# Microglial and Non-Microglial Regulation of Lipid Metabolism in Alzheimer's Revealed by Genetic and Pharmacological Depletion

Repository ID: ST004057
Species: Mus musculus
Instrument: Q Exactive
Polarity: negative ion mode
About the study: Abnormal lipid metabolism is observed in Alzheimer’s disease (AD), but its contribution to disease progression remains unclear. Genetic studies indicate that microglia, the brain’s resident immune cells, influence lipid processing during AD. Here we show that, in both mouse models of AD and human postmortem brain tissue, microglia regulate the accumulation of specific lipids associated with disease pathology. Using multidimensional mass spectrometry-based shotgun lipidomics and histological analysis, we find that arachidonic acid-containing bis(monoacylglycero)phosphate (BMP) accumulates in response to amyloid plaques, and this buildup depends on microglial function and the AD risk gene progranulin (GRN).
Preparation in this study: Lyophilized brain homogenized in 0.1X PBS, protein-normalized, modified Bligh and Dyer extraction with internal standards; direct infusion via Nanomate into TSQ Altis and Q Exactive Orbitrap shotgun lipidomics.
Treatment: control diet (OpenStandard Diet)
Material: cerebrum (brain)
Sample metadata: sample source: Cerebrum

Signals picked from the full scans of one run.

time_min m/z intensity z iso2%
2.70 842.545 5.4e3 - -
2.71 849.545 4.0e3 - -
2.71 640.290 3.5e3 - -
2.76 806.589 5.9e3 - -
2.76 797.563 5.1e3 - -
2.76 832.545 2.9e3 - -
2.76 619.414 6.5e3 - -
2.76 710.444 6.1e3 - -
2.76 909.547 5.8e3 - -
2.76 681.354 5.7e3 - -
2.76 552.973 5.7e3 - -
2.76 641.445 5.7e3 - -
2.76 640.440 5.6e3 - -
2.76 843.530 4.6e3 - -
2.76 643.947 4.2e3 - -
2.76 859.524 4.1e3 - -
2.76 619.307 4.1e3 - -
2.77 745.483 6.9e3 - -
2.77 727.350 6.3e3 - -
2.77 684.943 5.8e3 - -
2.77 984.938 5.8e3 - -
2.77 906.924 5.3e3 - -
2.77 820.947 4.1e3 - -
2.77 908.940 3.9e3 - -
2.77 850.632 3.6e3 - -
2.77 713.371 3.6e3 - -
2.77 887.924 3.2e3 - -
2.78 825.575 4.3e3 - -
2.78 806.545 4.1e3 - -
2.78 651.383 3.7e3 - -
2.78 795.570 3.2e3 - -
2.79 804.537 5.5e3 - -
2.79 595.411 5.3e3 - -
2.80 659.448 3.9e3 - -
2.81 756.589 4.2e3 - -
2.82 629.417 8.4e3 - -
2.82 620.864 7.5e3 - -
2.82 974.828 6.5e3 - -
2.82 937.940 5.8e3 - -
2.82 593.951 5.6e3 - -
2.82 673.392 4.8e3 - -
2.82 596.999 4.8e3 - -
2.82 696.992 4.8e3 - -
2.83 806.931 4.8e3 - -
2.83 832.605 4.0e3 - -
2.84 828.510 4.7e3 - -
2.84 755.576 4.1e3 - -
2.85 598.494 3.2e3 - -
2.86 842.527 1.1e4 - -
2.86 741.427 7.4e3 1 -
2.86 756.419 6.6e3 - -
2.86 867.930 5.9e3 - -
2.86 862.977 5.2e3 - -
2.87 842.949 7.3e3 - -
2.87 940.924 5.6e3 - -
2.87 950.932 5.4e3 - -
2.87 780.514 5.2e3 - -
2.87 753.955 5.1e3 - -
2.87 701.511 5.0e3 - -
2.87 900.939 5.0e3 - -
2.87 890.950 4.9e3 - -
2.87 789.524 4.6e3 - -
2.88 818.625 4.5e3 - -
2.89 614.425 4.1e3 - -
2.90 862.633 4.5e3 - -
2.90 993.422 5.1e3 - -
2.90 795.570 4.8e3 - -
2.90 620.354 4.7e3 - -
2.91 825.452 4.8e3 - -
2.91 681.355 4.0e3 - -
2.92 756.589 4.8e3 - -
2.92 712.439 4.6e3 - -
2.92 908.940 4.2e3 - -
2.93 595.913 8.1e3 - -
2.93 593.459 5.6e3 - -
2.93 696.992 5.1e3 - -
2.93 644.958 5.0e3 - -
2.93 969.943 4.8e3 - -
2.93 643.947 4.6e3 - -
2.93 762.345 4.6e3 - -
2.93 623.284 4.5e3 - -
2.94 628.909 7.0e3 - -
2.94 670.347 5.8e3 - -
2.94 825.575 4.3e3 - -
2.94 653.945 4.1e3 - -
2.94 813.540 3.6e3 - -
2.95 596.999 4.9e3 - -
2.95 842.546 4.7e3 - -
2.95 556.315 4.5e3 - -
2.95 668.251 4.5e3 - -
2.95 886.939 4.4e3 - -
2.95 800.498 4.2e3 - -
2.95 957.785 3.9e3 - -
2.96 778.899 4.3e3 - -
2.99 652.966 5.4e3 - -
2.99 800.519 4.3e3 - -
2.99 795.570 3.3e3 - -
3.00 865.651 4.9e3 - -
3.01 836.924 5.4e3 - -
3.01 942.806 4.5e3 - -
